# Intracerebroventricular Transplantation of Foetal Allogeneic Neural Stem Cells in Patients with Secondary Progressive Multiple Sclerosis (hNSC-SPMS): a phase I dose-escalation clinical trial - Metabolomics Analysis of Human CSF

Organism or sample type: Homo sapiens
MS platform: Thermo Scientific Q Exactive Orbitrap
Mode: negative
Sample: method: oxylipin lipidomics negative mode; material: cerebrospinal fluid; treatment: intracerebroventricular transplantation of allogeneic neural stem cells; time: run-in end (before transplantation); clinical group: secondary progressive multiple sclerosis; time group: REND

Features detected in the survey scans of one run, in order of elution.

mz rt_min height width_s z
559.3855 4.26 6.8e4 4 1
517.0312 4.26 2.3e4 4 -
445.0850 4.27 3.3e5 4 1
499.0726 4.27 2.4e5 3 1
167.0193 4.27 2.3e5 4 -
509.1007 4.27 1.7e5 2 1
463.0957 4.27 1.4e5 2 1
313.2386 4.27 6.9e4 3 1
553.1274 4.27 5.8e4 2 -
168.0189 4.27 2.8e4 5 -
105.0445 4.27 2.6e4 20 -
321.1744 4.27 2.6e4 3 -
503.0669 4.27 2.5e4 4 -
389.2549 4.27 2.0e4 2 -
375.0247 4.28 1.3e5 5 1
297.2437 4.29 3.0e5 3 1
436.9706 4.29 1.0e5 2 1
573.0265 4.29 7.5e4 2 1
409.0222 4.29 7.5e4 2 1
416.3749 4.29 4.7e4 2 -
562.9974 4.29 4.6e4 2 1
377.0386 4.29 4.0e4 2 -
595.0085 4.29 3.8e4 2 1
358.0138 4.29 3.3e4 6 -
441.0331 4.29 2.8e4 2 -
509.0097 4.29 2.6e4 3 -
311.2228 4.29 2.5e4 6 -
391.2705 4.29 2.4e4 2 -
359.0108 4.29 2.3e4 4 -
239.4463 4.29 2.2e4 2 -
248.9603 4.29 5.0e4 32 -
195.0145 4.29 2.7e4 2 -
171.1382 4.29 2.5e4 4 -
365.2311 4.29 2.4e4 3 -
299.2231 4.30 5.6e4 3 -
485.0202 4.30 4.7e4 3 -
487.0175 4.30 4.2e4 3 -
282.9950 4.31 1.2e5 4 -
307.0472 4.31 5.2e4 2 -
365.0346 4.31 4.4e4 2 -
233.0281 4.31 3.4e4 2 -
486.0203 4.31 2.8e4 3 -
433.0121 4.31 3.4e4 3 -
479.0177 4.31 2.9e4 2 -
295.2282 4.31 2.3e4 7 -
283.9942 4.32 2.4e4 3 -
373.0627 4.33 4.0e4 3 -
300.0257 4.33 3.2e5 6 -
301.0233 4.33 2.2e5 6 -
627.1646 4.33 1.5e5 2 1
415.3180 4.33 1.4e5 3 1
269.0341 4.33 1.0e5 3 -
242.0378 4.33 7.3e4 3 -
425.0537 4.33 6.9e4 6 1
381.0536 4.33 6.6e4 2 -
525.0414 4.33 3.7e4 3 -
363.0775 4.33 3.5e4 2 -
413.0030 4.33 3.5e4 3 -
389.0951 4.33 3.4e4 1 -
226.0285 4.33 2.9e4 3 -
353.0489 4.33 2.8e4 3 -
479.1083 4.33 2.4e4 4 -
313.6573 4.34 2.1e5 2 -
317.0715 4.34 2.0e5 2 -
387.0972 4.34 1.2e5 2 -
312.4967 4.34 1.1e5 2 -
403.1106 4.34 6.2e4 2 1
437.0248 4.34 5.7e4 2 -
223.3760 4.34 5.5e4 2 -
519.1033 4.34 5.5e4 1 -
243.0355 4.34 5.1e4 3 -
292.9951 4.34 4.2e4 3 -
458.0012 4.34 3.4e4 2 -
222.6784 4.34 3.0e4 3 -
416.0021 4.34 3.0e4 2 -
558.0177 4.34 2.9e4 3 -
472.3395 4.34 2.8e4 3 -
382.0536 4.34 2.8e4 2 -
527.0751 4.34 2.8e4 2 -
415.0038 4.34 2.5e4 3 -
417.1256 4.34 2.5e4 1 -
267.0543 4.34 2.4e4 3 -
292.1640 4.34 2.1e4 4 -
239.4457 4.34 2.1e4 1 -
463.0594 4.34 1.3e5 3 1
517.0463 4.34 6.6e4 3 1
459.0072 4.34 5.0e4 3 -
318.9805 4.34 3.4e4 3 -
409.2726 4.36 1.1e5 4 1
291.1606 4.36 8.1e4 5 -
521.0829 4.36 2.2e5 3 1
585.0991 4.36 9.0e4 3 1
575.0703 4.36 7.8e4 2 1
367.0141 4.36 3.7e4 2 -
456.3448 4.36 2.9e4 2 -
785.5070 4.36 2.3e4 2 -
301.0301 4.36 2.2e4 5 -
407.2571 4.37 1.3e5 4 -
279.1637 4.37 9.4e4 2 -
226.9866 4.37 6.3e4 3 -
449.0613 4.37 4.2e4 4 -
302.0232 4.37 2.8e4 5 -
567.0884 4.37 2.6e4 4 -
448.0645 4.37 6.3e4 4 -
240.0637 4.37 4.6e4 2 -
168.0188 4.39 2.1e5 3 -
152.9672 4.39 1.5e5 3 -
477.1289 4.39 1.2e5 3 -
411.0188 4.39 1.2e5 2 -
632.0359 4.39 1.1e5 3 -
377.1614 4.39 8.0e4 3 -
730.1786 4.39 7.2e4 3 -
225.0072 4.40 2.9e5 8 -
153.0020 4.40 2.7e5 3 -
427.0678 4.40 2.4e5 3 -
136.9720 4.40 1.8e5 2 -
179.0191 4.40 1.6e5 3 -
409.0219 4.40 1.5e5 2 -
140.0706 4.40 1.3e5 23 -
164.5874 4.40 1.3e5 2 -
233.0280 4.40 1.3e5 3 -
166.7748 4.40 1.2e5 3 -
455.0722 4.40 1.1e5 2 -
132.9762 4.40 1.1e5 2 -
378.2762 4.40 9.4e4 5 -
213.0251 4.40 9.0e4 3 -
212.0452 4.40 8.0e4 4 -
213.0426 4.40 7.4e4 3 -
323.1684 4.40 6.6e4 7 -
150.4967 4.40 6.2e4 3 -
532.9875 4.40 5.7e4 3 -
141.0657 4.40 5.4e4 4 -
137.0263 4.40 2.8e5 2 -
193.0351 4.40 1.8e5 2 -
146.9820 4.40 9.0e4 4 -
532.0196 4.40 8.0e4 5 -
505.0515 4.40 7.9e4 5 -
323.2202 4.40 6.1e4 4 -
357.0139 4.41 3.0e5 5 1
166.2629 4.41 2.9e5 2 -
422.1905 4.41 1.5e5 50 -
155.0816 4.41 1.2e5 3 -
151.9873 4.41 1.1e5 2 -
195.0145 4.41 8.2e4 2 -
153.1023 4.41 6.6e4 3 -
377.2731 4.41 2.8e5 34 -
358.9932 4.41 1.9e5 2 -
224.0315 4.41 1.8e5 8 -
301.0056 4.41 1.6e5 2 -
165.8153 4.41 1.5e5 3 -
487.0219 4.41 1.2e5 4 -
178.0977 4.41 7.9e4 5 -
221.1543 4.42 2.4e5 3 -
162.8927 4.42 7.5e4 3 -
327.2541 4.42 3.0e5 3 1
349.2360 4.42 8.0e4 2 -
187.0969 4.42 6.5e4 24 -
143.0452 4.42 6.4e4 3 -
257.1758 4.42 6.3e4 12 -
451.0227 4.42 6.1e4 2 -
151.0501 4.42 5.8e4 3 -
291.1602 4.42 4.9e4 1 -
250.1447 4.43 1.5e5 2 -
463.2338 4.43 6.2e4 3 -
227.1650 4.43 4.7e4 23 -
411.1582 4.43 4.4e4 2 -
541.0363 4.43 3.5e4 2 -
105.0445 4.43 2.2e4 2 -
107.0237 4.43 4.6e4 2 -
162.0188 4.43 3.9e4 23 -
241.1192 4.43 3.3e4 2 -
314.1681 4.44 6.0e4 4 -
524.0623 4.44 4.2e4 1 -
299.2590 4.44 4.1e4 2 -
411.0938 4.44 3.2e4 2 -
313.2385 4.44 2.4e4 1 -
645.0659 4.44 2.7e5 3 1
635.0370 4.44 1.3e5 2 1
255.1966 4.44 4.8e4 23 -
409.2726 4.44 4.2e4 1 -
371.1243 4.45 3.9e4 2 -
160.8919 4.45 3.7e4 2 -
125.0708 4.45 3.4e4 3 -
369.1270 4.45 8.7e4 5 -
199.1334 4.45 6.7e4 23 -
347.1505 4.45 5.3e4 1 -
323.1687 4.45 3.7e4 5 -
507.1393 4.46 1.7e5 3 -
473.0297 4.46 6.6e4 3 -
201.0374 4.46 5.9e4 4 -
541.0167 4.46 3.7e4 3 -
347.0116 4.46 3.3e5 2 -
313.1646 4.46 3.1e5 6 -
388.2705 4.46 2.9e5 3 -
208.9752 4.46 2.8e5 3 -
226.9864 4.46 2.6e5 3 -
350.9706 4.46 2.6e5 2 1
452.0723 4.46 2.5e5 3 1
465.0552 4.46 2.2e5 2 1
301.0056 4.46 2.1e5 3 -
